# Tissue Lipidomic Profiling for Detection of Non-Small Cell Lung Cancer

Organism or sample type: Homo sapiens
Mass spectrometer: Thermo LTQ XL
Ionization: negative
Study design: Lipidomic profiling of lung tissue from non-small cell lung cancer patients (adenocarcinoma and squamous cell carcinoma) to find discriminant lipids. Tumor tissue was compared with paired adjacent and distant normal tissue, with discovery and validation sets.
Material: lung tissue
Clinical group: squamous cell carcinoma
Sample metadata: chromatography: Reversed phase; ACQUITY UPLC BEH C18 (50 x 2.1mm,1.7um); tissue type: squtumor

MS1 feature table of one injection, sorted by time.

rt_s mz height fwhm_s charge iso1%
20 132.867 3.8e5 7 - -
20 140.024 2.3e5 11 - -
22 117.020 9.9e4 13 - -
23 456.106 5.5e5 7 - -
30 330.998 4.7e5 12 - -
30 110.982 4.3e5 10 - -
30 297.011 4.1e5 9 - -
30 419.023 4.1e5 9 - -
30 249.451 4.1e5 10 - -
30 185.021 3.9e5 12 - -
31 259.932 5.4e5 10 - -
31 204.004 5.3e5 10 - -
31 243.957 5.3e5 9 - -
31 157.063 5.2e5 9 - -
31 311.990 5.1e5 7 - -
31 332.015 5.1e5 7 - -
31 172.945 4.9e5 14 - -
31 636.819 4.8e5 8 - -
31 173.008 4.8e5 14 - -
31 283.961 4.6e5 7 - -
31 127.050 4.5e5 12 - -
31 190.054 3.8e5 8 - -
31 363.043 3.6e5 12 - -
31 299.919 3.2e5 7 - -
33 324.935 5.5e5 8 - -
33 164.038 5.3e5 14 - -
33 194.103 5.2e5 14 - -
33 314.906 4.8e5 7 - -
33 364.870 4.7e5 7 - -
33 270.000 4.7e5 8 - -
33 218.993 4.5e5 9 - -
33 422.829 4.3e5 8 - -
33 172.022 4.2e5 10 - -
33 199.999 4.2e5 12 - -
33 248.054 4.2e5 10 - -
33 216.048 4.0e5 6 - -
33 201.135 3.9e5 19 - -
33 229.023 3.5e5 14 - -
33 259.022 3.5e5 27 - -
33 249.069 3.5e5 12 - -
33 113.017 3.1e5 14 - -
33 129.018 2.7e5 12 - -
34 175.024 4.7e5 9 - -
34 148.043 4.6e5 11 - -
34 308.961 4.5e5 7 - -
34 345.044 4.3e5 11 - -
34 276.972 3.3e5 7 - -
34 241.092 3.2e5 9 - -
34 130.050 3.1e5 19 - -
34 112.979 3.0e5 19 - -
34 113.034 2.4e5 16 - -
37 103.039 3.3e5 12 - -
37 305.118 3.0e5 7 - -
38 193.086 2.7e5 10 - -
40 446.972 4.0e5 10 - -
40 138.018 3.7e5 14 - -
40 399.223 3.7e5 15 - -
40 542.185 3.5e5 8 - -
40 557.191 2.9e5 6 - -
40 611.145 2.6e5 13 - -
40 110.984 1.5e5 8 - -
40 239.129 1.2e5 10 - -
40 131.070 1.1e5 27 - -
42 186.045 4.3e5 15 - -
42 527.256 2.9e5 14 - -
42 415.106 2.6e5 17 - -
42 414.966 1.8e5 9 - -
42 297.153 1.7e5 7 - -
42 144.065 9.4e4 11 - -
43 168.042 5.5e5 23 - -
43 228.064 5.3e5 19 - -
43 222.113 4.0e5 9 - -
43 290.037 2.5e5 25 - -
43 271.104 2.2e5 14 - -
43 156.998 1.5e5 9 - -
43 262.091 1.5e5 9 - -
43 562.961 1.3e5 9 - -
43 203.004 1.3e5 12 - -
43 113.023 1.2e5 16 - -
43 460.971 1.0e5 9 - -
43 161.009 1.0e5 50 - -
43 505.258 8.1e4 7 - -
45 140.011 5.5e5 25 - -
45 643.290 4.5e5 9 1 27
45 594.926 2.8e5 7 - -
45 687.277 2.7e5 10 - -
45 247.170 2.2e5 10 - -
45 260.983 1.1e5 9 - -
47 353.201 4.5e5 8 - -
47 498.263 4.3e5 7 - -
47 219.042 1.4e5 23 - -
47 104.024 1.4e5 50 - -
47 250.044 1.2e5 27 - -
47 295.228 1.0e5 10 - -
47 509.336 9.6e4 7 - -
47 130.982 8.7e4 14 - -
47 191.057 8.5e4 14 - -
47 222.078 5.6e4 14 - -
49 531.273 5.2e5 9 - -
49 562.315 4.1e5 10 - -
49 644.948 3.9e5 7 - -
49 112.981 3.8e5 16 - -
49 378.286 2.8e5 11 - -
49 446.274 2.1e5 11 - -
49 474.263 1.9e5 13 - -
49 662.955 1.6e5 7 - -
49 460.328 1.5e5 7 - -
49 236.029 1.4e5 23 - -
49 481.258 1.4e5 10 - -
49 656.357 1.2e5 7 - -
49 317.050 1.2e5 32 - -
49 342.053 1.1e5 18 - -
49 117.019 1.0e5 18 - -
51 672.293 3.3e5 7 1 36
51 271.228 2.3e5 13 - -
51 397.227 2.1e5 13 - -
51 197.962 1.2e5 16 - -
51 582.342 1.2e5 9 - -
51 116.034 1.1e5 255 - -
51 323.060 9.6e4 12 - -
51 556.326 9.0e4 7 - -
51 212.057 9.0e4 26 - -
51 485.279 8.0e4 13 - -
51 226.073 5.8e4 13 - -
52 504.309 5.1e5 8 1 36
52 632.319 4.2e5 7 - -
52 578.303 3.8e5 7 1 39
52 286.185 3.2e5 9 - -
52 533.289 2.9e5 12 1 38
52 801.406 2.7e5 7 1 48
52 319.228 2.6e5 7 - -
52 303.233 2.5e5 11 - -
52 648.293 2.3e5 11 - -
52 1107.664 2.1e5 5 - -
52 552.273 2.0e5 9 - -
52 278.039 1.9e5 31 - -
52 486.344 1.6e5 7 - -
52 652.228 1.4e5 7 - -
52 265.019 1.4e5 12 - -
52 279.233 1.2e5 14 - -
52 253.217 1.1e5 7 - -
52 191.045 6.6e4 9 - -
54 450.263 5.1e5 13 1 27
54 1019.612 4.4e5 7 1 74
54 1001.565 3.9e5 7 1 49
54 1027.581 1.4e5 7 - -
54 297.244 1.4e5 22 - -
54 160.975 1.4e5 25 - -
54 292.055 1.2e5 29 - -
54 125.070 1.1e5 7 - -
54 517.132 9.7e4 9 - -
54 150.055 9.3e4 11 - -
54 331.066 8.7e4 20 - -
54 253.044 8.5e4 27 - -
54 156.030 7.7e4 46 - -
54 170.071 7.6e4 17 - -
54 607.308 6.9e4 14 - -
54 217.073 5.8e4 16 - -
56 477.247 5.4e5 7 1 27
56 526.314 4.2e5 9 1 21
56 842.395 2.2e5 11 - -
56 892.937 2.1e5 7 - -
56 112.989 1.9e5 26 - -
56 1069.627 1.0e5 8 - -
56 193.051 9.0e4 16 - -
56 610.257 7.1e4 7 - -
56 396.293 6.4e4 13 - -
56 209.083 5.0e4 20 - -
58 337.206 4.8e5 9 - -
58 496.269 4.5e5 11 - -
58 785.410 4.1e5 7 - -
58 210.883 1.1e5 22 - -
58 466.124 8.1e4 9 - -
59 559.305 5.2e5 11 1 29
59 444.333 4.9e5 7 1 20
59 630.948 3.5e5 9 - -
59 676.954 3.3e5 9 - -
59 744.941 2.3e5 7 - -
59 552.331 2.3e5 11 - -
59 646.919 2.0e5 7 - -
59 269.212 1.8e5 20 - -
59 548.300 1.4e5 8 - -
59 135.055 1.1e5 38 - -
59 208.026 7.0e4 20 - -
61 623.321 5.0e5 11 1 31
61 473.283 3.2e5 8 1 30
61 381.232 2.4e5 10 - -
61 1021.627 1.9e5 8 1 79
61 995.612 1.7e5 14 1 70
61 144.102 1.5e5 7 - -
61 232.988 1.3e5 162 - -
61 188.092 1.2e5 8 - -
61 224.057 9.3e4 102 - -
61 196.983 9.3e4 24 - -
63 489.278 4.4e5 9 1 23
63 535.304 3.3e5 11 - -
63 470.349 2.5e5 9 - -
63 556.319 1.9e5 9 - -
63 425.258 1.3e5 9 - -
63 532.299 1.1e5 11 - -
63 297.047 9.1e4 11 - -
63 144.065 8.1e4 34 - -
63 301.056 6.3e4 8 - -
63 206.046 6.0e4 34 - -
65 281.248 5.4e5 11 1 17
65 634.334 5.0e5 11 1 40
65 585.305 3.5e5 9 1 44
65 1049.659 2.4e5 7 1 32
65 460.284 2.3e5 9 - -
65 624.294 2.1e5 13 - -
65 295.228 2.0e5 11 - -
65 649.335 1.8e5 11 - -
65 423.252 1.8e5 9 - -
65 392.264 1.5e5 7 - -
65 135.084 1.4e5 12 - -
65 325.275 1.3e5 9 - -
65 266.088 9.2e4 11 - -
65 173.035 8.3e4 18 - -
65 134.016 8.3e4 16 - -
65 118.028 7.7e4 32 - -
65 237.041 7.2e4 29 - -
65 212.046 7.1e4 18 - -
65 201.077 6.7e4 11 - -
65 227.057 6.7e4 17 - -
66 1023.643 4.1e5 9 1 66
66 321.211 3.1e5 8 - -
66 1087.696 3.1e5 11 1 63
66 299.259 2.8e5 13 - -
66 742.947 2.7e5 9 - -
66 488.360 2.6e5 11 1 35
66 696.940 2.4e5 7 - -
66 557.322 1.8e5 12 - -
66 514.375 1.7e5 8 - -
66 592.303 1.6e5 11 - -
66 447.064 1.6e5 9 - -
66 496.365 1.3e5 9 - -
66 248.058 1.3e5 206 - -
66 307.264 1.1e5 13 - -
66 618.318 1.0e5 8 - -
66 583.338 8.8e4 9 - -
66 124.039 8.5e4 13 - -
66 136.039 7.0e4 29 - -
66 210.041 6.8e4 20 - -
68 947.612 4.2e5 7 1 44
68 655.422 2.3e5 7 1 42
68 769.415 2.3e5 7 - -
68 634.358 1.9e5 7 - -
68 417.242 1.3e5 8 - -
68 417.279 1.3e5 6 - -
68 162.066 1.1e5 42 - -
68 117.019 1.0e5 20 - -
68 123.007 9.9e4 127 - -
68 194.035 9.3e4 11 - -
68 561.319 9.2e4 7 - -
68 149.046 9.1e4 36 - -
68 155.873 7.3e4 27 - -
68 262.073 6.7e4 22 - -
68 125.023 5.7e4 22 - -
70 999.643 2.8e5 10 1 60
70 794.395 2.6e5 10 1 41
70 660.373 2.4e5 8 - -
70 126.018 7.7e4 10 - -
70 237.078 6.7e4 22 - -
72 820.411 4.7e5 9 1 29
72 393.241 1.2e5 12 - -
72 506.288 1.1e5 7 - -
72 636.390 9.6e4 13 - -
72 239.058 6.8e4 31 - -
73 1120.669 1.8e5 7 - -
73 225.078 7.7e4 20 - -
73 145.086 5.8e4 20 - -
73 230.035 5.7e4 7 - -
76 129.018 5.5e5 12 - -
76 550.352 4.5e5 10 1 31
76 1199.649 3.1e5 7 - -
76 667.309 2.7e5 9 1 28
76 1094.655 2.4e5 13 - -
76 468.310 1.7e5 8 - -
76 233.047 1.1e5 64 - -
76 292.072 1.1e5 14 - -
76 104.034 7.1e4 18 - -
76 125.899 7.1e4 20 - -
78 322.083 4.3e5 12 - -
78 111.007 3.6e5 12 - -
78 293.069 3.6e5 14 - -
78 625.337 3.4e5 11 1 32
78 316.739 3.3e5 16 - -
78 231.031 2.5e5 12 - -
78 390.268 2.0e5 9 - -
78 279.053 1.8e5 10 - -
78 365.237 1.4e5 7 - -
78 154.997 1.3e5 16 - -
78 505.277 1.3e5 16 - -
78 149.831 1.2e5 9 - -
78 207.050 1.2e5 75 - -
78 358.242 1.2e5 9 - -
78 228.798 1.1e5 14 - -
78 957.635 1.0e5 8 - -
78 380.087 7.2e4 11 - -
78 355.106 5.1e4 7 - -
79 778.400 5.2e5 13 1 41
79 618.381 2.7e5 11 - -
79 435.288 2.0e5 9 - -
79 550.316 1.7e5 14 - -
79 537.320 1.5e5 11 - -
79 395.257 1.1e5 16 - -
79 170.071 9.3e4 17 - -
79 158.071 7.3e4 30 - -
79 187.014 4.8e4 11 - -
81 163.907 3.1e5 19 - -
81 944.929 2.9e5 7 - -
81 328.231 2.1e5 11 - -
81 461.293 1.8e5 8 - -
81 255.844 1.8e5 16 - -
81 318.737 1.5e5 14 - -
81 580.362 1.5e5 14 - -
81 216.013 1.5e5 254 - -
81 329.270 1.3e5 8 - -
81 426.360 1.1e5 7 - -
81 583.257 9.4e4 7 - -
81 125.034 7.2e4 18 - -
81 347.259 7.2e4 7 - -
81 594.341 6.3e4 9 - -
81 208.026 5.7e4 14 - -
83 109.039 3.6e5 41 - -
83 144.102 3.1e5 12 - -
83 530.326 3.0e5 12 1 25
83 148.051 2.9e5 252 - -
83 165.905 2.1e5 17 - -
83 428.375 1.9e5 8 - -
83 804.416 1.8e5 10 - -
83 469.021 1.7e5 14 - -
83 188.092 1.7e5 10 - -
83 623.417 1.3e5 8 - -
83 492.310 1.1e5 19 - -
83 189.030 8.9e4 10 - -
83 176.961 7.8e4 11 - -
83 136.033 6.5e4 8 - -
83 197.082 5.9e4 11 - -
85 464.317 3.1e5 12 1 33
85 123.055 6.7e4 9 - -
85 171.055 4.8e4 9 - -
87 488.315 4.6e5 12 - -
87 842.940 3.7e5 9 - -
87 644.396 1.6e5 7 - -
87 812.901 1.5e5 7 - -
87 538.352 1.2e5 7 - -
87 191.107 1.1e5 52 - -
87 360.715 7.2e4 26 - -
88 516.391 2.2e5 9 - -
88 524.396 1.8e5 9 - -
88 335.296 1.6e5 7 - -
88 190.025 5.2e4 12 - -
90 612.389 5.6e5 10 1 27
90 239.028 4.4e5 61 - -
90 327.291 1.9e5 10 - -
90 537.352 1.0e5 9 - -
92 1091.728 4.9e5 9 1 53
92 423.360 4.2e5 9 - -
92 323.259 3.4e5 16 - -
92 143.035 2.4e5 259 - -
92 272.231 2.4e5 19 - -
92 209.046 2.2e5 262 - -
92 558.333 2.2e5 7 - -
92 375.254 2.0e5 9 - -
92 186.066 1.8e5 17 - -
92 112.980 1.8e5 31 - -
92 416.317 1.8e5 9 - -
92 295.084 1.7e5 18 - -
92 613.336 1.6e5 12 - -
92 266.088 1.6e5 21 - -
92 437.269 1.2e5 17 - -
92 153.029 9.2e4 90 - -
92 201.077 8.8e4 14 - -
94 227.077 4.4e5 18 - -
94 132.867 4.2e5 64 - -
94 369.301 3.8e5 11 - -
94 131.035 3.2e5 218 - -
94 311.116 3.1e5 14 - -
94 115.002 3.1e5 16 - -
94 373.141 2.7e5 24 - -
94 356.263 2.6e5 11 - -
94 187.941 2.5e5 16 - -
94 162.019 2.5e5 269 - -
94 321.211 2.2e5 12 - -
94 328.232 2.2e5 7 - -
94 189.057 2.1e5 19 - -
94 134.864 2.1e5 62 - -
94 351.254 2.0e5 9 - -
94 235.063 2.0e5 20 - -
94 188.046 2.0e5 28 - -
94 187.062 1.8e5 76 - -
94 143.024 1.7e5 131 - -
94 149.035 1.6e5 77 - -
94 394.257 1.6e5 7 - -
94 398.274 1.6e5 9 - -
94 478.113 1.6e5 10 - -
94 618.362 1.6e5 9 - -
94 160.014 1.4e5 42 - -
94 423.289 1.3e5 7 - -
